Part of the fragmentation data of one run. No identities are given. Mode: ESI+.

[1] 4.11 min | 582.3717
        mass            I
=========================
      89.064         0.44
     102.070         0.19
     124.085         0.22
     131.075         0.09
     133.090         1.00
     144.082         0.09
     146.099         0.12
     177.115         0.21
     181.061         0.09
     267.165         0.16
     337.119         0.19
     579.329         0.14
     579.837         0.07
     580.345         0.08

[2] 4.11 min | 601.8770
        mass            I
=========================
      89.063         0.36
     102.073         0.23
     124.084         0.16
     131.076         0.08
     133.091         1.00
     144.081         0.33
     146.098         0.12
     155.104         0.10
     166.093         0.12
     177.118         0.41
     188.111         0.08
     221.145         0.18
     337.116         0.08
     407.070         0.14

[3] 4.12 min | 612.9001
        mass            I
=========================
      89.064         0.38
     102.072         0.13
     124.084         0.17
     133.091         1.00
     134.096         0.07
     144.081         0.28
     146.100         0.08
     166.096         0.08
     177.118         0.47
     181.058         0.08
     221.145         0.10
     265.171         0.06
     337.112         0.12
     611.342         0.10

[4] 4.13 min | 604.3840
        mass            I
=========================
      89.063         0.62
     102.071         0.29
     124.084         0.25
     133.090         1.00
     144.083         0.29
     146.098         0.10
     155.106         0.16
     177.117         0.38
     221.148         0.10
     337.116         0.19
     365.146         0.11
     601.351         0.21
     601.849         0.11
     602.338         0.10

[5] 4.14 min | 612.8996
        mass            I
=========================
      89.063         0.47
     102.072         0.13
     124.086         0.11
     133.090         1.00
     134.095         0.10
     144.080         0.16
     155.102         0.13
     166.095         0.13
     177.117         0.35
     181.048         0.09
     188.110         0.07
     303.130         0.08
     337.115         0.11
     611.357         0.13

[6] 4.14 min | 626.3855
        mass            I
=========================
      89.064         0.11
     102.071         0.04
     124.084         0.05
     133.090         0.18
     144.081         0.04
     166.096         0.04
     177.117         0.09
     479.009         0.05
     541.029         0.07
     559.040         0.03
     622.053         0.03
     623.054         1.00
     623.364         0.07
     624.054         0.26

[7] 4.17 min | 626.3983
        mass            I
=========================
      89.065         0.03
     133.089         0.08
     479.014         0.04
     540.025         0.02
     541.028         0.10
     542.032         0.02
     559.035         0.03
     622.052         0.04
     623.054         1.00
     624.055         0.22

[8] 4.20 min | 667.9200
        mass            I
=========================
      87.050         0.11
      89.063         0.48
     124.086         0.11
     133.090         1.00
     166.095         0.15
     168.112         0.10
     177.119         0.36
     210.124         0.11
     217.092         0.08
     221.149         0.21
     337.114         0.20
     351.196         0.14
     351.228         0.29
     622.056         0.48

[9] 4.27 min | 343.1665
        mass            I
=========================
     105.037         0.94
     106.042         0.12
     123.051         0.05
     155.110         0.04
     163.081         1.00
     164.085         0.06
     183.110         0.05
     247.090         0.05
     293.218         0.05

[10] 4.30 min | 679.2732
        mass            I
=========================
     335.197         0.03
     337.116         0.45
     338.120         0.12
     365.150         1.00
     365.204         0.06
     366.154         0.25
     367.158         0.04

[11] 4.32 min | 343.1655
        mass            I
=========================
     105.038         0.83
     106.042         0.06
     107.089         0.05
     111.085         0.06
     119.090         0.05
     123.084         0.05
     125.101         0.06
     149.103         0.06
     163.081         1.00
     164.084         0.12
     184.105         0.05
     189.137         0.06
     273.156         0.05
     275.207         0.05

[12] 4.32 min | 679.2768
        mass            I
=========================
     335.195         0.06
     337.116         0.46
     338.120         0.10
     365.149         1.00
     366.151         0.18
     367.157         0.02

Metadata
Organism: Homo sapiens
Mass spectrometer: maXis
Preparation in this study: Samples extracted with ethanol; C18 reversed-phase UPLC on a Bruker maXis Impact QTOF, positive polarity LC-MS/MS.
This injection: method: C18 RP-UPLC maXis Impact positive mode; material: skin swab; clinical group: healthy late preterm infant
